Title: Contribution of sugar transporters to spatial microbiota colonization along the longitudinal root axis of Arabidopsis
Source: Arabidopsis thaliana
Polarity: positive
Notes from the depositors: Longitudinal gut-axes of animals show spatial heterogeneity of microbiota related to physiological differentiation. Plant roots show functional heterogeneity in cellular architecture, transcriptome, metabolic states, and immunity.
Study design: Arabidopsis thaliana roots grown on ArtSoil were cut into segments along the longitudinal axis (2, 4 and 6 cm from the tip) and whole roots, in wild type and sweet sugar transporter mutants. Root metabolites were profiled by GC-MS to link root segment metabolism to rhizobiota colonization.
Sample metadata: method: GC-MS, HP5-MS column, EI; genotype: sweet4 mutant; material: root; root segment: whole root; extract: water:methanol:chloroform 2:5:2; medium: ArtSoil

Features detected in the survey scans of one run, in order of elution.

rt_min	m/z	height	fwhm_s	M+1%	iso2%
10.08	129.1	7.0e3	2	-	-
10.08	141.0	4.1e3	2	-	-
10.08	159.0	3.7e3	2	-	-
10.09	104.0	2.2e3	1	-	-
10.10	217.0	2.7e3	2	-	-
10.13	97.0	2.6e3	2	-	-
10.14	143.0	3.1e3	2	-	-
10.15	103.0	6.1e3	2	-	-
10.15	219.1	3.8e3	2	-	-
10.15	229.0	3.5e3	1	24	-
10.16	85.1	3.3e3	4	-	-
10.17	114.1	5.1e3	2	-	-
10.21	373.1	1.6e4	2	33	18
10.21	129.1	2.8e3	2	-	-
10.22	100.0	3.5e3	2	-	-
10.22	202.0	2.7e3	2	-	-
10.22	159.0	2.4e3	2	-	-
10.22	70.0	2.2e3	2	-	-
10.22	130.0	2.0e4	2	-	-
10.22	117.0	1.5e4	2	17	9
10.22	116.1	1.3e4	2	-	-
10.22	245.0	7.8e3	1	20	12
10.22	234.1	3.6e3	2	-	-
10.22	146.0	2.9e3	2	-	-
10.22	144.0	2.5e3	2	-	-
10.22	220.0	2.4e3	2	-	-
10.24	102.1	4.2e3	2	-	-
10.25	218.1	3.8e3	2	-	-
10.27	228.0	3.4e3	2	-	-
10.29	174.1	3.3e3	2	-	-
10.29	248.1	3.2e3	2	-	-
10.33	129.0	2.6e3	2	-	-
10.33	257.0	2.5e3	2	-	-
10.33	185.0	2.2e3	2	-	-
10.37	142.1	3.4e3	2	-	-
10.39	129.0	3.3e3	2	-	-
10.39	218.1	1.9e4	2	22	10
10.40	201.0	2.9e3	1	-	-
10.40	205.0	2.4e3	2	23	-
10.44	257.1	7.9e3	2	-	-
10.45	142.0	4.0e3	2	-	-
10.45	85.1	2.9e3	3	-	-
10.46	258.1	2.2e3	2	-	-
10.49	228.0	2.2e3	2	-	-
10.50	320.1	2.2e3	1	28	-
10.51	117.0	5.9e3	3	-	-
10.51	229.1	7.0e3	1	20	13
10.51	132.0	2.9e3	2	-	-
10.51	129.0	2.5e3	2	-	-
10.53	218.1	4.8e3	2	-	-
10.54	142.0	4.2e3	2	-	-
10.56	71.1	5.3e3	3	-	-
10.56	85.1	3.9e3	4	-	-
10.57	224.1	1.0e4	1	17	8
10.57	283.1	6.8e3	1	33	14
10.57	184.0	4.5e3	3	-	-
10.57	352.2	3.1e3	1	28	-
10.57	70.1	2.7e3	3	-	-
10.57	337.1	3.6e3	1	23	-
10.58	83.1	2.5e3	2	-	-
10.58	129.0	8.2e3	2	-	-
10.58	157.1	5.6e3	2	12	-
10.58	111.0	2.3e3	2	-	-
10.60	252.0	5.3e3	1	29	15
10.60	98.0	2.5e3	2	-	-
10.60	128.0	2.3e3	2	-	-
10.60	209.0	2.7e3	2	21	-
10.64	188.0	3.4e3	2	-	-
10.64	205.0	2.5e3	2	25	-
10.64	207.0	7.8e3	3	24	-
10.64	133.0	6.1e3	2	-	-
10.64	262.0	5.8e3	1	-	-
10.64	221.0	5.7e3	1	-	-
10.64	160.0	4.2e3	2	-	-
10.64	365.2	3.8e3	1	37	24
10.64	87.0	2.6e3	2	-	-
10.64	235.0	2.5e3	2	27	-
10.66	142.0	3.3e3	2	-	-
10.66	144.0	2.6e3	2	-	-
10.72	255.1	1.0e4	1	22	15
10.72	72.1	4.9e3	2	-	-
10.72	71.1	4.8e3	2	-	-
10.77	133.0	8.4e3	2	-	-
10.77	103.0	1.7e4	2	11	16
10.77	173.1	1.4e4	2	22	12
10.77	172.1	1.1e4	2	-	-
10.77	191.0	8.2e3	2	20	-
10.77	117.0	5.1e3	2	-	-
10.77	262.1	4.6e3	2	25	12
10.77	89.0	4.4e3	2	-	-
10.77	201.1	3.9e3	2	-	-
10.77	365.2	3.1e3	2	35	22
10.77	142.0	3.1e3	2	-	-
10.78	202.0	3.4e3	2	-	-
10.78	144.0	3.2e3	2	-	-
10.78	128.0	2.9e3	2	-	-
10.78	139.0	2.8e3	2	-	-
10.78	229.1	2.2e3	2	-	-
10.79	211.0	1.1e4	1	17	9
10.79	179.0	9.5e3	2	17	15
10.79	136.0	2.6e3	2	-	-
10.80	253.0	4.2e3	2	21	-
10.82	142.0	5.9e3	2	-	-
10.82	206.1	5.3e3	2	-	-
10.82	283.1	3.2e3	1	30	15
10.82	337.1	2.9e3	1	32	16
10.83	100.0	3.5e3	2	-	-
10.84	243.0	2.5e3	2	-	-
10.86	188.0	3.1e3	2	-	-
10.87	142.0	2.5e3	2	-	-
10.87	97.0	2.2e3	2	-	-
10.87	103.0	1.4e4	2	13	22
10.87	173.1	1.2e4	2	20	-
10.87	172.1	8.7e3	2	-	-
10.87	201.1	3.3e3	2	-	-
10.87	202.0	2.7e3	2	-	-
10.87	144.1	2.3e3	2	-	-
10.88	262.1	1.4e4	2	-	-
10.88	89.0	3.9e3	2	-	-
10.88	288.1	3.4e3	2	23	25
10.88	114.0	2.7e3	2	-	-
10.88	365.1	2.6e3	2	36	20
10.89	384.9	2.7e3	2	40	-
10.89	503.2	1.9e4	2	51	-
10.89	341.0	1.8e4	2	30	26
10.89	505.2	7.2e3	2	33	16
10.89	400.0	4.9e3	2	-	-
10.89	325.0	4.2e3	2	-	-
10.89	383.0	3.7e3	2	-	-
10.90	399.0	1.0e4	2	-	-
10.90	401.0	2.8e3	2	38	-
10.90	271.1	9.9e3	2	25	12
10.91	98.0	3.3e3	2	-	-
10.92	71.1	9.8e3	3	-	-
10.92	113.0	3.2e3	3	-	-
10.92	85.1	7.6e3	3	-	-
10.92	99.0	6.2e3	2	-	-
10.92	70.0	4.0e3	3	-	-
10.92	259.0	2.3e3	2	-	-
10.92	305.1	1.8e4	2	-	-
10.92	203.0	1.1e4	2	-	-
10.92	116.0	1.1e4	2	-	-
10.92	129.0	1.1e4	2	-	-
10.92	204.0	7.1e3	2	-	-
10.92	132.0	7.0e3	2	-	-
10.92	193.1	6.9e3	2	19	7
10.92	222.1	6.7e3	2	-	-
10.92	115.0	6.4e3	2	-	-
10.92	205.0	5.4e3	2	24	-
10.92	260.1	5.4e3	2	-	-
10.92	151.0	5.2e3	2	-	-
10.92	61.0	4.6e3	2	-	-
10.92	163.0	3.5e3	2	-	-
10.92	223.0	3.4e3	2	-	-
10.92	291.1	3.3e3	2	33	-
10.92	157.0	2.8e3	3	-	-
10.92	159.0	2.7e3	2	-	-
10.92	293.0	2.2e3	2	31	-
10.93	207.0	7.4e3	2	-	-
10.93	350.1	4.0e3	2	-	-
10.93	155.0	3.3e3	2	-	-
10.93	86.9	2.4e3	2	-	-
10.93	161.0	2.3e3	2	-	-
10.95	84.0	5.7e3	2	-	-
10.95	209.0	2.7e3	2	16	-
10.96	243.0	3.5e3	2	-	-
10.99	97.1	6.4e3	3	-	-
10.99	123.1	3.8e3	2	-	-
10.99	109.1	2.3e3	2	-	-
11.00	99.1	6.1e3	3	-	-
11.00	67.0	2.6e3	4	-	-
11.02	174.1	1.8e4	2	-	-
11.02	175.1	4.5e3	2	-	-
11.03	103.0	1.0e4	2	12	-
11.03	161.1	9.3e3	2	18	13
11.03	101.0	7.5e3	2	-	-
11.03	88.0	3.8e3	2	-	-
11.03	86.0	2.6e3	4	-	-
11.03	145.0	2.2e3	2	-	-
11.03	191.1	2.1e3	2	-	-
11.03	243.1	1.6e4	1	21	13
11.03	115.1	1.5e4	2	-	-
11.03	100.1	1.3e4	2	-	-
11.03	146.0	3.8e3	2	-	-
11.03	201.0	2.4e3	2	-	-
11.03	87.0	2.3e3	2	-	-
11.03	128.0	8.2e3	2	-	-
11.03	111.0	4.2e3	2	-	-
11.03	129.0	3.6e3	2	-	-
11.03	141.0	2.4e3	2	-	-
11.04	143.0	2.9e3	2	-	-
11.06	221.1	3.8e3	2	26	24
11.11	127.1	1.8e4	2	-	-
11.11	96.1	8.7e3	2	-	-
11.11	113.1	7.5e3	2	-	-
11.11	72.1	6.9e3	2	-	-
11.11	121.1	6.2e3	2	-	-
11.11	95.1	5.7e3	2	-	-
11.11	70.0	5.6e3	2	-	-
11.11	87.0	4.8e3	2	-	-
11.11	137.0	4.2e3	2	-	-
11.11	115.0	3.7e3	2	-	-
11.11	61.0	3.6e3	2	-	-
11.11	185.0	3.5e3	2	-	-
11.11	171.0	2.9e3	2	-	-
11.11	82.1	2.5e3	2	-	-
11.11	81.0	2.5e3	2	-	-
11.11	228.1	2.3e3	2	-	-
11.11	111.1	1.9e4	2	12	-
11.11	129.0	1.6e4	2	-	-
11.11	229.1	1.5e4	2	21	-
11.11	109.1	1.2e4	2	-	-
11.11	132.0	7.7e3	2	-	-
11.11	201.1	7.2e3	2	19	11
11.11	173.1	6.9e3	2	-	-
11.11	214.1	6.3e3	2	-	-
11.11	71.0	5.0e3	2	-	-
11.11	116.0	4.2e3	2	-	-
11.11	128.0	3.3e3	2	-	-
11.11	172.0	3.2e3	2	-	-
11.11	93.0	2.4e3	2	-	-
11.11	105.0	2.2e3	2	-	-
11.12	101.0	3.1e3	2	-	-
11.12	67.0	2.5e3	3	-	-
11.12	110.1	2.5e3	3	-	-
11.12	89.0	2.3e3	2	-	-
11.13	191.1	6.0e3	2	-	-
11.15	146.1	3.3e3	2	-	-
11.15	102.0	2.4e3	2	-	-
11.15	142.1	7.1e3	1	-	-
11.15	289.1	2.1e3	1	-	-
11.15	268.0	2.4e3	2	29	-
11.16	267.0	4.3e3	2	-	-
11.16	369.1	2.9e3	2	26	11
11.16	349.1	2.8e3	2	18	-
11.17	217.1	5.5e3	2	26	16
11.17	205.0	3.5e3	2	25	-
11.17	221.1	3.1e3	2	-	-
11.20	114.0	2.8e3	2	-	-
11.23	176.1	1.7e4	2	16	9
11.23	128.0	6.7e3	2	-	-
11.23	348.1	4.0e3	1	-	-
11.23	208.0	2.4e3	2	-	-
11.24	160.0	3.9e3	2	-	-
11.24	143.0	3.6e3	3	-	-
11.24	191.0	3.0e3	2	-	-
11.25	306.1	1.6e4	2	31	15
11.25	216.1	1.6e4	2	-	-
11.25	334.1	1.1e4	2	27	19
11.25	292.1	1.0e4	2	31	15
11.25	189.1	1.0e4	2	-	-
11.25	163.1	8.6e3	2	-	-
11.25	70.0	7.5e3	3	-	-
11.25	172.0	6.4e3	2	-	-
11.25	132.0	6.4e3	3	-	-
11.25	190.1	6.2e3	2	-	-
11.25	245.0	5.5e3	2	-	-
11.25	115.0	5.5e3	3	-	-
11.25	244.0	5.3e3	2	-	-
11.25	221.0	5.2e3	2	-	-
11.25	205.1	4.0e3	2	-	-
11.25	149.0	1.8e4	3	-	-
11.25	142.0	7.7e3	3	-	-
11.25	349.1	6.2e3	2	36	17
11.25	135.0	2.5e3	3	-	-
11.25	133.0	2.0e4	3	-	-
11.25	98.0	3.5e3	3	-	-
11.26	215.0	2.2e3	3	-	-
11.26	72.1	1.2e4	3	-	-
11.26	66.9	3.7e3	2	-	-
11.26	99.0	3.5e3	3	-	-
11.27	121.5	1.7e4	2	-	-
11.27	140.0	1.3e4	2	-	-
11.27	154.1	7.4e3	2	-	-
11.27	228.1	6.2e3	2	-	-
11.27	86.0	5.4e3	3	-	-
11.27	112.0	4.9e3	2	-	-
11.27	273.1	4.5e3	2	-	-
11.27	113.0	3.6e3	3	-	-
11.27	107.6	3.2e3	2	-	-
11.27	170.0	2.5e3	3	-	-
11.27	229.1	2.5e3	2	-	-
11.27	150.0	2.4e3	4	-	-
11.27	131.0	1.4e4	4	-	-
11.27	214.0	7.9e3	2	-	-
11.27	66.0	7.0e3	3	-	-
11.27	141.0	4.0e3	2	-	-
11.27	107.2	3.7e3	3	-	-
11.27	80.0	2.5e3	3	-	-
11.27	82.0	2.2e3	3	-	-
11.27	129.0	5.3e3	5	-	-
11.27	93.5	3.7e3	2	-	-
11.27	222.0	2.2e3	2	-	-
11.28	237.1	5.4e3	2	-	-
11.28	61.0	5.4e3	3	-	-
11.28	96.0	4.4e3	2	-	-
11.28	283.1	4.2e3	2	23	-
11.28	240.0	2.2e3	2	28	-
11.28	83.1	3.7e3	3	-	-
11.28	173.1	3.5e3	2	-	-
11.28	248.0	3.2e3	2	28	19
11.28	186.0	1.2e4	2	14	-
11.28	276.1	1.1e4	1	23	12
11.28	201.0	2.8e3	2	-	-
11.28	297.1	2.3e3	2	34	-
11.29	224.0	2.2e3	2	-	-
11.32	144.2	7.0e3	2	-	-
11.32	232.1	6.8e3	2	-	-
11.33	143.0	1.9e4	2	-	-
11.33	146.1	8.6e3	2	-	-
11.33	214.1	6.1e3	2	-	-
11.33	116.0	4.0e3	2	-	-
11.33	132.0	3.8e3	2	-	-
11.33	68.0	3.8e3	2	-	-
11.33	102.0	3.6e3	2	-	-
11.33	219.1	3.1e3	2	-	-
11.33	218.0	2.9e3	2	-	-
11.33	248.1	2.8e3	2	-	-
11.33	221.0	2.2e3	2	-	-
11.33	187.0	2.2e3	2	-	-
11.33	100.0	2.0e4	2	-	-
11.33	172.1	1.6e4	2	-	-
11.33	142.1	1.4e4	2	-	-
11.33	133.0	1.3e4	2	-	-
11.33	130.0	1.3e4	2	-	-
11.33	117.0	7.3e3	2	-	-
11.33	247.1	7.2e3	2	-	-
11.33	217.1	6.6e3	2	-	-
11.33	114.0	4.5e3	2	-	-
11.33	101.0	4.1e3	2	-	-
11.33	99.0	3.5e3	2	-	-
11.33	204.0	2.4e3	2	-	-
11.33	119.0	2.2e3	2	-	-
11.34	112.0	2.4e3	2	-	-
11.35	71.1	3.6e3	3	-	-
11.36	258.1	3.2e3	2	-	-
11.36	299.1	2.8e3	2	34	20
11.38	144.0	8.3e3	2	-	-
11.38	185.0	2.2e3	3	-	-
11.39	231.1	1.9e4	2	23	7
11.39	132.0	8.5e3	2	-	-
11.39	217.1	5.2e3	5	-	-
11.39	95.0	4.2e3	2	-	-
11.39	201.1	3.6e3	2	-	-
11.39	145.0	2.5e3	2	-	-
11.39	83.1	1.9e4	2	-	-
11.39	157.1	1.8e4	2	20	-
11.39	213.1	1.6e4	2	19	-
11.39	111.1	1.4e4	2	-	-
11.39	115.1	1.3e4	2	-	-
11.39	143.0	1.1e4	2	-	-
11.39	139.1	1.1e4	2	-	-
11.39	109.1	8.6e3	2	-	-
11.39	216.1	8.5e3	2	-	-
11.39	215.1	5.7e3	2	-	-
11.39	113.0	3.8e3	2	-	-
11.39	96.1	3.7e3	2	-	-
11.39	116.0	3.7e3	2	-	-
11.39	87.1	3.7e3	2	-	-
11.39	110.1	2.7e3	2	-	-
11.39	257.1	2.6e3	4	-	-
11.39	112.1	2.5e3	2	-	-
11.39	141.0	2.4e3	2	-	-
11.39	228.1	2.8e3	2	-	-
11.39	100.0	4.3e3	3	-	-
11.40	199.1	2.8e3	2	-	-
11.40	172.1	2.6e3	2	-	-
11.40	171.0	8.6e3	2	-	-
11.40	329.1	2.4e3	2	35	24
11.46	207.0	4.9e3	3	24	-
11.46	221.0	3.2e3	2	27	15
11.46	247.1	2.8e3	2	-	-
11.46	191.0	2.7e3	2	-	-
11.46	175.0	2.6e3	2	-	-
11.47	120.0	3.4e3	2	-	-
11.48	243.1	2.9e3	2	-	-
11.48	271.1	2.4e3	2	-	-
11.51	342.2	1.9e4	1	30	16
11.51	327.1	3.5e3	2	32	26
11.51	211.1	3.0e3	1	-	-
11.51	232.1	3.3e3	2	25	11
11.52	142.0	2.5e3	2	-	-
11.53	447.1	4.6e3	2	44	27
11.53	205.0	4.8e3	2	-	-
11.54	292.1	8.7e3	2	29	20
11.54	220.1	5.0e3	2	-	-
11.54	217.1	4.3e3	2	-	-
11.54	143.0	2.3e3	3	-	-
11.54	83.1	4.6e3	2	-	-
11.55	231.1	2.9e3	2	-	-
11.56	191.0	4.5e3	2	-	-
11.60	218.1	1.3e4	2	-	-
11.60	220.1	1.3e4	2	-	-
11.60	100.0	3.0e3	2	-	-
11.60	243.1	4.8e3	2	-	-
11.62	207.0	7.3e3	2	-	-
11.62	341.0	4.1e3	1	35	25
11.62	355.0	3.4e3	2	37	-
11.62	281.0	2.6e3	2	-	-
11.63	221.1	2.0e4	2	24	14
